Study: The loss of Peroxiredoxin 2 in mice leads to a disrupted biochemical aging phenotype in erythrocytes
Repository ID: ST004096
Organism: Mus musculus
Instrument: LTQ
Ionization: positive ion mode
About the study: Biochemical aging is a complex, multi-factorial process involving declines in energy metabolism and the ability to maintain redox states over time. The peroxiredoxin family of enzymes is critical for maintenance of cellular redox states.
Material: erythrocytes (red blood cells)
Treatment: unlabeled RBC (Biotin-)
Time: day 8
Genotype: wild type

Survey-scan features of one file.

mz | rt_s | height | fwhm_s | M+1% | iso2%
159.0 | 39 | 1.3e5 | 5 | - | -
714.4 | 39 | 1.1e5 | 3 | 27 | -
125.0 | 39 | 8.5e4 | 4 | - | -
109.0 | 39 | 7.7e4 | 4 | - | -
236.2 | 39 | 8.9e4 | 1 | 16 | 16
417.3 | 39 | 7.7e4 | 5 | 44 | -
104.1 | 39 | 5.4e6 | 1 | 6 | -
175.0 | 39 | 8.9e5 | 3 | 7 | -
198.1 | 39 | 1.2e5 | 1 | - | -
252.9 | 39 | 1.0e5 | 1 | - | -
134.1 | 40 | 2.5e5 | 1 | - | -
185.1 | 40 | 1.0e5 | 2 | - | -
133.1 | 40 | 9.9e4 | 2 | - | -
147.1 | 40 | 9.9e5 | 2 | - | -
126.0 | 40 | 9.5e4 | 2 | - | -
210.1 | 40 | 2.2e5 | 3 | - | -
226.1 | 40 | 1.8e5 | 3 | - | -
120.2 | 40 | 1.0e5 | 2 | - | -
285.9 | 41 | 1.1e6 | 3 | 7 | 3
162.1 | 41 | 1.9e6 | 2 | 8 | -
170.1 | 41 | 4.0e5 | 3 | 15 | -
148.1 | 41 | 3.5e5 | 2 | 9 | -
357.0 | 41 | 2.5e5 | 2 | 22 | 12
201.9 | 41 | 2.0e5 | 3 | - | -
152.2 | 41 | 1.4e5 | 3 | - | -
339.1 | 41 | 1.4e5 | 2 | 16 | 8
356.1 | 41 | 1.1e5 | 2 | - | -
374.9 | 41 | 8.5e4 | 4 | 22 | -
118.1 | 42 | 1.7e6 | 2 | 7 | -
169.2 | 42 | 1.2e5 | 4 | - | -
193.1 | 42 | 8.4e4 | 2 | - | -
151.1 | 42 | 8.0e4 | 5 | - | -
205.1 | 42 | 3.2e5 | 3 | 10 | -
176.1 | 42 | 1.3e5 | 2 | 13 | -
181.1 | 42 | 7.5e4 | 6 | - | -
146.1 | 44 | 7.5e5 | 2 | - | -
132.1 | 44 | 3.1e5 | 2 | - | -
310.0 | 45 | 7.2e4 | 4 | 16 | -
116.1 | 46 | 4.1e5 | 2 | - | -
457.1 | 47 | 1.7e5 | 4 | 37 | -
230.1 | 48 | 1.2e6 | 3 | 11 | 5
459.1 | 48 | 1.6e5 | 3 | 26 | 12
160.1 | 54 | 2.2e6 | 2 | 9 | 1
118.1 | 61 | 1.7e5 | 4 | - | -
605.8 | 61 | 8.2e4 | 7 | 22 | -
204.1 | 63 | 9.5e6 | 2 | 10 | 1
170.0 | 66 | 7.5e6 | 2 | 9 | 1
338.7 | 66 | 2.3e5 | 2 | 15 | 3
348.1 | 66 | 4.5e5 | 2 | 14 | 2
153.1 | 68 | 3.0e7 | 2 | 6 | 5
304.7 | 68 | 5.4e5 | 2 | 14 | 11
338.1 | 68 | 3.5e5 | 2 | 14 | 7
150.1 | 68 | 4.8e5 | 2 | - | -
151.2 | 68 | 1.4e5 | 2 | - | -
308.1 | 70 | 1.7e7 | 1 | 12 | 6
614.8 | 70 | 1.1e6 | 1 | 27 | 15
921.7 | 70 | 3.6e5 | 1 | 37 | 26
123.1 | 70 | 2.7e6 | 1 | 7 | -
137.1 | 71 | 3.2e5 | 2 | - | -
664.0 | 74 | 9.2e5 | 2 | 26 | 7
262.1 | 75 | 3.3e5 | 2 | 13 | 2
248.1 | 75 | 1.7e5 | 2 | 15 | 5
209.9 | 75 | 7.7e4 | 6 | - | -
605.8 | 76 | 1.2e5 | 9 | 25 | 6
202.2 | 76 | 1.6e5 | 2 | 16 | -
241.2 | 78 | 7.2e4 | 14 | 18 | -
124.1 | 78 | 1.2e6 | 2 | 5 | 1
107.1 | 78 | 1.1e6 | 2 | 5 | 1
138.9 | 78 | 5.7e5 | 2 | 6 | 2
129.1 | 78 | 8.2e4 | 3 | - | -
130.1 | 79 | 2.2e5 | 2 | 11 | -
147.0 | 79 | 1.2e5 | 2 | - | -
248.2 | 79 | 1.0e5 | 2 | 15 | -
198.0 | 80 | 7.4e4 | 2 | - | -
307.2 | 81 | 1.3e7 | 2 | 15 | 1
186.1 | 81 | 9.4e6 | 2 | 10 | 1
613.1 | 81 | 4.9e6 | 2 | 27 | 13
185.2 | 81 | 4.0e5 | 2 | - | -
370.8 | 81 | 8.3e4 | 2 | 18 | 6
182.1 | 81 | 1.5e5 | 2 | 16 | 15
238.1 | 84 | 8.1e4 | 2 | 15 | -
218.1 | 85 | 1.2e6 | 1 | 12 | 1
322.1 | 86 | 9.7e4 | 1 | 17 | -
132.1 | 87 | 3.7e5 | 2 | 10 | 3
138.2 | 90 | 9.1e4 | 2 | - | -
135.1 | 90 | 3.3e7 | 2 | 7 | 1
268.8 | 90 | 1.1e6 | 2 | 7 | 2
268.2 | 91 | 1.0e5 | 2 | - | -
132.1 | 91 | 6.3e5 | 2 | 12 | -
262.2 | 91 | 1.1e5 | 2 | 13 | -
169.1 | 97 | 9.9e4 | 3 | - | -
152.1 | 98 | 7.9e4 | 17 | - | -
182.1 | 99 | 9.5e4 | 2 | - | -
168.1 | 100 | 7.4e4 | 12 | - | -
232.2 | 110 | 1.3e5 | 2 | 16 | -
174.1 | 111 | 2.2e7 | 2 | 9 | 1
347.0 | 111 | 7.3e5 | 2 | 16 | 4
346.2 | 111 | 1.7e5 | 1 | - | -
173.3 | 111 | 1.6e6 | 2 | - | -
172.3 | 111 | 1.1e5 | 2 | - | -
